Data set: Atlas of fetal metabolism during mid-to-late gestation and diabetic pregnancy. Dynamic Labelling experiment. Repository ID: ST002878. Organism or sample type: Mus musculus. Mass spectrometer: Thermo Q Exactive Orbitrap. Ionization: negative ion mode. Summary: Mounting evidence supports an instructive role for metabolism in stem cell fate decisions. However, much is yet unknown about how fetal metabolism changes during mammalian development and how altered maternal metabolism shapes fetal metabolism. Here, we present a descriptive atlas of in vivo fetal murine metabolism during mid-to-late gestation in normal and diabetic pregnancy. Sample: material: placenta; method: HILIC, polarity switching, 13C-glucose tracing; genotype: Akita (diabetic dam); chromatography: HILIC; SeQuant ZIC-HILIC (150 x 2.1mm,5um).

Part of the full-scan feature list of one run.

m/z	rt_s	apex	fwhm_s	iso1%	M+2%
432.9940	785	1.1e4	27	-	-
544.9458	785	1.1e4	13	-	-
340.0464	785	1.1e4	16	-	-
518.9549	785	1.0e4	20	-	-
262.1437	785	8.5e3	71	-	-
126.0544	788	3.2e4	50	-	-
297.9159	788	1.2e4	373	-	-
224.0816	788	1.1e4	513	-	-
138.9089	788	6.7e3	20	-	-
568.9525	792	1.4e4	27	-	-
172.9487	792	8.7e3	104	-	-
220.9172	792	7.3e3	17	-	-
280.9018	795	4.4e4	592	-	-
292.8903	795	3.7e4	376	-	-
131.0349	795	1.6e4	34	-	-
281.9015	795	8.8e3	20	-	-
437.8251	795	7.5e3	24	-	-
166.0470	798	1.4e4	77	-	-
238.9278	798	1.2e4	138	-	-
207.1376	798	8.4e3	121	-	-
155.0698	802	1.1e4	125	-	-
370.8702	802	9.9e3	23	-	-
280.8812	802	8.6e3	64	-	-
347.9864	802	8.4e3	20	-	-
408.8979	802	8.0e3	37	-	-
120.9949	805	9.3e3	27	-	-
174.9532	808	8.4e4	423	-	-
120.0439	808	6.8e3	27	-	-
173.9559	812	1.2e5	376	16	-
341.1902	812	4.7e4	20	-	-
447.0055	812	3.1e4	20	-	-
293.0621	812	3.1e4	20	-	-
512.9763	812	1.6e4	24	-	-
367.0205	812	1.4e4	14	-	-
222.0961	812	1.1e4	13	-	-
185.9630	812	9.8e3	445	-	-
96.9912	812	9.7e3	328	-	-
377.0180	812	8.8e3	17	-	-
122.0313	812	8.1e3	67	-	-
235.0775	815	2.0e5	20	7	-
